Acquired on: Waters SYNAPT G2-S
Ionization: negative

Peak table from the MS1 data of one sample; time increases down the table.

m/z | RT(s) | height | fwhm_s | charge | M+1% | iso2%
384.191 | 681 | 1.9e2 | 28 | - | - | -
492.812 | 681 | 1.7e2 | 53 | - | - | -
779.733 | 681 | 1.4e2 | 33 | - | - | -
417.891 | 681 | 1.4e2 | 25 | - | - | -
832.785 | 684 | 3.8e2 | 33 | - | - | -
710.752 | 684 | 3.4e2 | 40 | - | - | -
224.999 | 684 | 2.9e2 | 31 | - | - | -
841.770 | 684 | 2.4e2 | 23 | - | - | -
834.751 | 684 | 2.1e2 | 48 | - | - | -
263.960 | 684 | 1.8e2 | 36 | - | - | -
489.273 | 684 | 1.6e2 | 23 | - | - | -
831.748 | 688 | 2.4e2 | 81 | - | - | -
265.946 | 688 | 1.9e2 | 33 | - | - | -
512.919 | 688 | 1.7e2 | 28 | - | - | -
381.230 | 693 | 9.5e2 | 36 | - | - | -
762.754 | 693 | 4.2e2 | 68 | - | - | -
225.956 | 693 | 3.1e2 | 36 | - | - | -
353.198 | 693 | 2.0e2 | 20 | - | - | -
805.728 | 693 | 2.0e2 | 68 | - | - | -
426.833 | 693 | 1.9e2 | 31 | - | - | -
847.724 | 693 | 1.6e2 | 44 | - | - | -
470.895 | 696 | 4.6e2 | 16 | - | - | -
752.717 | 696 | 2.9e2 | 40 | - | - | -
689.831 | 696 | 2.3e2 | 157 | - | - | -
621.850 | 696 | 2.2e2 | 36 | - | - | -
406.855 | 701 | 4.6e2 | 48 | - | - | -
209.079 | 701 | 3.6e2 | 140 | - | - | -
793.780 | 701 | 2.0e2 | 28 | - | - | -
364.867 | 704 | 6.5e2 | 96 | - | - | -
762.761 | 704 | 4.2e2 | 23 | - | - | -
220.954 | 704 | 3.4e2 | 72 | - | - | -
574.778 | 704 | 2.6e2 | 41 | - | - | -
732.811 | 704 | 2.0e2 | 64 | - | - | -
265.937 | 709 | 3.0e2 | 136 | - | - | -
826.803 | 709 | 2.7e2 | 33 | - | - | -
185.007 | 709 | 2.6e2 | 44 | - | - | -
816.772 | 709 | 2.5e2 | 48 | - | - | -
100.925 | 709 | 2.1e2 | 31 | - | - | -
279.161 | 712 | 6.0e2 | 20 | - | - | -
460.860 | 712 | 2.5e2 | 28 | - | - | -
